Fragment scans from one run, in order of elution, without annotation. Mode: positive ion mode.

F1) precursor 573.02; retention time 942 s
514.297 ... 9%
515.145 ... 100%
536.918 ... 12%
554.131 ... 3%
555.086 ... 10%

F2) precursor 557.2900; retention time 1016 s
300.882 ... 13%
312.912 ... 4%
371.010 ... 14%
420.259 ... 7%
440.814 ... 4%
441.709 ... 6%
475.147 ... 12%
488.411 ... 8%
495.163 ... 5%
497.127 ... 21%
498.101 ... 12%
512.329 ... 6%
539.009 ... 100%
540.167 ... 29%

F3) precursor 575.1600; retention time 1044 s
212.948 ... 11%
266.851 ... 10%
274.717 ... 5%
307.928 ... 15%
362.729 ... 10%
404.361 ... 19%
439.303 ... 15%
448.009 ... 7%
506.327 ... 18%
506.939 ... 100%
516.005 ... 6%

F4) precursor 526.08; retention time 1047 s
326.941 ... 100%
400.486 ... 9%
451.026 ... 4%
508.361 ... 9%
509.040 ... 69%
520.841 ... 12%

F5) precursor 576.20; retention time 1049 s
360.169 ... 7%
362.821 ... 53%
450.834 ... 4%
465.884 ... 3%
466.653 ... 7%
506.813 ... 100%
507.796 ... 35%
528.275 ... 7%
530.198 ... 5%
556.972 ... 4%

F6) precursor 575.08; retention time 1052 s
212.895 ... 31%
252.940 ... 7%
294.888 ... 4%
307.127 ... 4%
335.156 ... 5%
362.956 ... 28%
390.176 ... 4%
403.208 ... 4%
404.294 ... 6%
422.153 ... 5%
427.083 ... 5%
449.411 ... 3%
506.250 ... 24%
506.875 ... 100%
555.828 ... 7%

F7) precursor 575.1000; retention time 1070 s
225.120 ... 6%
267.031 ... 5%
294.891 ... 5%
363.004 ... 10%
435.274 ... 3%
458.550 ... 6%
460.039 ... 5%
506.902 ... 100%
518.267 ... 5%

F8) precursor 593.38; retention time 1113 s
533.171 ... 100%
534.151 ... 27%
561.152 ... 4%
564.291 ... 4%
575.073 ... 3%

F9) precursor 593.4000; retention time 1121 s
447.119 ... 8%
489.219 ... 16%
533.169 ... 100%
534.171 ... 29%
578.986 ... 5%

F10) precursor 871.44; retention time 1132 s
520.079 ... 7%
533.094 ... 35%
534.103 ... 4%
547.797 ... 5%
548.860 ... 4%
561.069 ... 5%
592.225 ... 16%
593.135 ... 100%
594.120 ... 18%
871.437 ... 9%

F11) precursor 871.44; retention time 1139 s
491.998 ... 4%
520.060 ... 9%
533.145 ... 30%
534.130 ... 6%
548.046 ... 6%
591.000 ... 3%
592.272 ... 24%
593.187 ... 100%
594.158 ... 19%

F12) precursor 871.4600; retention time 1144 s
519.026 ... 3%
520.051 ... 5%
533.172 ... 24%
534.195 ... 3%
547.914 ... 8%
591.190 ... 8%
592.100 ... 15%
593.155 ... 100%
594.161 ... 30%
595.280 ... 5%
839.194 ... 4%

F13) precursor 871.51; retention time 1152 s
520.098 ... 5%
533.130 ... 36%
534.259 ... 10%
547.974 ... 6%
592.182 ... 12%
593.131 ... 100%
594.165 ... 27%
838.157 ... 5%

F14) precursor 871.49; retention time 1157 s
520.018 ... 6%
533.157 ... 21%
534.126 ... 3%
548.109 ... 7%
590.954 ... 4%
592.056 ... 15%
593.121 ... 100%
594.201 ... 21%
838.218 ... 4%

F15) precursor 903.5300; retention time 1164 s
503.293 ... 5%
537.254 ... 16%
538.241 ... 5%
565.056 ... 18%
566.041 ... 4%
581.075 ... 5%
607.028 ... 6%
623.740 ... 3%
625.080 ... 77%
626.000 ... 4%
843.196 ... 4%
885.217 ... 100%
886.274 ... 12%

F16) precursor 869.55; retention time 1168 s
519.079 ... 8%
520.128 ... 7%
533.014 ... 26%
534.203 ... 5%
548.112 ... 5%
561.272 ... 4%
591.153 ... 18%
592.209 ... 18%
593.147 ... 100%
594.169 ... 16%
838.116 ... 4%

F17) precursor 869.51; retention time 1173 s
519.145 ... 6%
519.876 ... 7%
533.113 ... 39%
534.246 ... 5%
548.084 ... 6%
561.066 ... 3%
591.172 ... 13%
592.112 ... 24%
593.141 ... 100%
594.146 ... 14%
687.292 ... 3%
837.705 ... 4%

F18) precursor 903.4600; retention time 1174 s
537.212 ... 27%
538.165 ... 6%
565.133 ... 18%
607.063 ... 19%
625.101 ... 85%
626.097 ... 11%
816.450 ... 3%
884.604 ... 12%
885.292 ... 100%
886.182 ... 10%

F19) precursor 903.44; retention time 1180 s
537.220 ... 15%
538.245 ... 7%
565.121 ... 10%
566.207 ... 5%
581.125 ... 6%
606.989 ... 8%
625.041 ... 100%
626.019 ... 9%
885.262 ... 95%
886.251 ... 4%

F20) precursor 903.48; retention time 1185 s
537.192 ... 15%
538.100 ... 13%
565.127 ... 19%
581.054 ... 7%
607.055 ... 10%
624.376 ... 9%
625.064 ... 88%
626.085 ... 13%
799.255 ... 3%
885.177 ... 100%
886.316 ... 5%

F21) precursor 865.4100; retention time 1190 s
533.208 ... 36%
534.135 ... 5%
592.061 ... 11%
593.135 ... 100%
594.107 ... 7%
795.340 ... 6%
796.202 ... 4%

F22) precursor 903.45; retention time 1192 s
504.164 ... 5%
537.222 ... 15%
538.002 ... 3%
565.053 ... 26%
581.114 ... 11%
606.995 ... 13%
625.062 ... 100%
625.992 ... 8%
809.921 ... 3%
843.774 ... 3%
859.351 ... 4%
885.198 ... 92%

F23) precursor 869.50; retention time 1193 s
520.033 ... 7%
533.096 ... 32%
534.139 ... 10%
548.155 ... 4%
561.223 ... 3%
591.169 ... 16%
592.198 ... 25%
593.188 ... 100%
594.120 ... 15%
595.161 ... 3%
596.007 ... 4%
836.236 ... 3%
838.312 ... 5%

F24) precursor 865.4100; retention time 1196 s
533.163 ... 47%
534.194 ... 4%
592.288 ... 15%
593.153 ... 100%
594.154 ... 14%
795.176 ... 12%
796.092 ... 7%

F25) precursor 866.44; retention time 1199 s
533.208 ... 29%
534.181 ... 13%
592.136 ... 5%
593.100 ... 100%
594.148 ... 35%

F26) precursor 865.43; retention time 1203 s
533.150 ... 38%
534.274 ... 3%
592.239 ... 11%
593.145 ... 100%
594.131 ... 10%
727.362 ... 4%
795.154 ... 7%

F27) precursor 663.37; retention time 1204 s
494.952 ... 12%
550.984 ... 66%
606.991 ... 100%

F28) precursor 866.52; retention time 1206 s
533.145 ... 26%
534.184 ... 19%
591.997 ... 5%
593.118 ... 100%
594.152 ... 46%
595.177 ... 4%
796.280 ... 6%

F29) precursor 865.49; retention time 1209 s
533.113 ... 39%
534.187 ... 8%
592.094 ... 13%
593.155 ... 100%
594.133 ... 13%
795.149 ... 4%
796.165 ... 7%

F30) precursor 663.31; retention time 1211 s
489.715 ... 4%
495.024 ... 26%
550.958 ... 46%
579.522 ... 9%
603.004 ... 5%
606.984 ... 100%
636.810 ... 3%

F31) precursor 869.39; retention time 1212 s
460.226 ... 3%
491.923 ... 4%
519.459 ... 12%
520.344 ... 11%
531.077 ... 4%
533.119 ... 34%
534.097 ... 4%
535.106 ... 4%
546.244 ... 6%
591.228 ... 47%
592.074 ... 12%
593.090 ... 100%
594.133 ... 27%
595.147 ... 5%
786.792 ... 5%
836.311 ... 4%

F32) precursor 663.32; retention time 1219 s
494.756 ... 14%
548.101 ... 11%
550.925 ... 54%
559.814 ... 3%
602.791 ... 7%
606.988 ... 100%
644.476 ... 8%

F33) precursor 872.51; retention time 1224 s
533.127 ... 13%
534.126 ... 11%
592.129 ... 3%
593.154 ... 100%
594.125 ... 32%
595.254 ... 3%

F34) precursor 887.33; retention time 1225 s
533.153 ... 8%
548.128 ... 10%
549.084 ... 10%
550.203 ... 9%
565.018 ... 8%
574.750 ... 13%
591.282 ... 11%
591.936 ... 9%
593.147 ... 23%
593.953 ... 13%
607.011 ... 21%
608.065 ... 40%
609.094 ... 100%
614.847 ... 12%
836.980 ... 9%
843.102 ... 9%
869.230 ... 43%
870.414 ... 10%

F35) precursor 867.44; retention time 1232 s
531.104 ... 3%
533.168 ... 30%
533.883 ... 5%
534.695 ... 4%
592.029 ... 5%
593.139 ... 100%
594.247 ... 11%

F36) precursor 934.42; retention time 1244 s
593.923 ... 3%
595.046 ... 22%
595.976 ... 11%
622.971 ... 3%
624.083 ... 4%
653.959 ... 33%
654.940 ... 100%
655.933 ... 66%
656.960 ... 16%
719.290 ... 3%
873.471 ... 5%

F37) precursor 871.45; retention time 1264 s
533.124 ... 11%
592.135 ... 11%
593.127 ... 100%
594.150 ... 9%

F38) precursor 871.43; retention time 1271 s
533.132 ... 12%
592.054 ... 6%
593.142 ... 100%
594.159 ... 4%

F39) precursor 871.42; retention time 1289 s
533.152 ... 11%
592.212 ... 8%
593.146 ... 100%
594.224 ... 3%

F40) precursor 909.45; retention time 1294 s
537.134 ... 5%
587.034 ... 5%
613.021 ... 13%
630.995 ... 100%
632.021 ... 27%

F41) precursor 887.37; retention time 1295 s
531.132 ... 6%
591.073 ... 75%
607.057 ... 38%
608.042 ... 17%
609.110 ... 100%
869.073 ... 21%

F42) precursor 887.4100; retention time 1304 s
531.053 ... 5%
591.061 ... 77%
607.087 ... 33%
608.108 ... 17%
609.112 ... 100%
869.136 ... 25%

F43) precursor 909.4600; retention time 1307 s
537.281 ... 5%
587.067 ... 6%
612.983 ... 12%
631.017 ... 100%
632.025 ... 15%

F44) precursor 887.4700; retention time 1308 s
531.099 ... 6%
591.073 ... 93%
607.087 ... 20%
608.130 ... 15%
609.107 ... 100%
610.169 ... 3%
869.109 ... 34%

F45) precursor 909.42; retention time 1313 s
537.151 ... 4%
587.124 ... 6%
612.986 ... 15%
630.997 ... 100%
632.037 ... 13%

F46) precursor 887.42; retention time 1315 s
531.141 ... 6%
591.061 ... 100%
607.075 ... 20%
608.016 ... 17%
609.119 ... 99%
869.098 ... 38%

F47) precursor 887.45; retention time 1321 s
535.905 ... 7%
591.078 ... 100%
607.029 ... 32%
608.090 ... 22%
609.092 ... 97%
869.026 ... 45%

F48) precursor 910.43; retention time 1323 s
587.263 ... 8%
613.042 ... 11%
614.114 ... 4%
631.021 ... 100%
632.060 ... 47%

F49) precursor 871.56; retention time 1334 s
520.068 ... 4%
533.215 ... 14%
548.268 ... 5%
591.243 ... 4%
592.026 ... 6%
593.165 ... 100%
594.246 ... 4%

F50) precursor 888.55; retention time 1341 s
591.082 ... 74%
592.053 ... 39%
607.330 ... 5%
608.329 ... 14%
609.141 ... 100%
610.083 ... 41%
869.102 ... 28%
870.114 ... 24%

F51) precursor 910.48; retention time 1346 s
587.226 ... 4%
613.110 ... 12%
614.179 ... 3%
631.074 ... 100%
632.047 ... 50%
633.065 ... 5%
908.620 ... 8%

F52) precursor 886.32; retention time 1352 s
459.075 ... 3%
504.364 ... 11%
515.177 ... 6%
536.070 ... 4%
564.327 ... 4%
575.244 ... 5%
592.260 ... 8%
594.554 ... 3%
606.961 ... 100%
608.129 ... 8%
609.020 ... 10%
654.765 ... 5%
811.498 ... 4%
827.192 ... 15%
827.852 ... 7%
837.568 ... 5%
853.489 ... 3%
855.569 ... 4%

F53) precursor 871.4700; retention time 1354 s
520.066 ... 5%
533.156 ... 11%
592.205 ... 12%
593.158 ... 100%
594.004 ... 9%
871.477 ... 4%

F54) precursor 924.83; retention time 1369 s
354.802 ... 40%
358.791 ... 11%
428.741 ... 90%
444.703 ... 10%
571.274 ... 16%
586.683 ... 11%
588.260 ... 16%
592.042 ... 13%
612.995 ... 36%
646.266 ... 33%
647.142 ... 17%
693.001 ... 8%
799.289 ... 18%
821.401 ... 23%
866.105 ... 21%
881.712 ... 15%
888.394 ... 57%
923.171 ... 100%

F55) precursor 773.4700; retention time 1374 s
497.287 ... 100%
498.297 ... 7%
517.188 ... 30%

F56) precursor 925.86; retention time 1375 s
294.822 ... 14%
310.301 ... 18%
354.946 ... 14%
371.936 ... 15%
428.758 ... 35%
429.707 ... 100%
430.760 ... 14%
445.804 ... 39%
629.821 ... 30%
647.090 ... 11%
715.481 ... 13%
774.479 ... 17%
799.505 ... 17%
821.237 ... 11%
889.204 ... 10%
889.916 ... 26%
890.562 ... 25%
924.273 ... 33%

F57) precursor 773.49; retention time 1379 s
497.263 ... 99%
498.298 ... 7%
517.212 ... 30%
773.497 ... 100%

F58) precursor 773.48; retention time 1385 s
497.168 ... 100%
517.053 ... 14%
535.145 ... 5%

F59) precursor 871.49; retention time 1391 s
533.151 ... 30%
534.187 ... 9%
547.867 ... 4%
591.165 ... 5%
592.055 ... 20%
593.131 ... 100%
594.194 ... 14%

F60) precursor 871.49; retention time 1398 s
520.147 ... 4%
533.154 ... 33%
534.137 ... 5%
592.068 ... 19%
593.140 ... 100%
594.205 ... 17%

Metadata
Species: Microcystis aeruginosa
MS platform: LCQ Classic
Study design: Metabolic profiles of Microcystis aeruginosa strains that produce or do not produce microcystin were compared. Runs are labelled MT, NT and WT with three replicates each, measured in duplicate injections.
Study: Microcystis aeruginosa
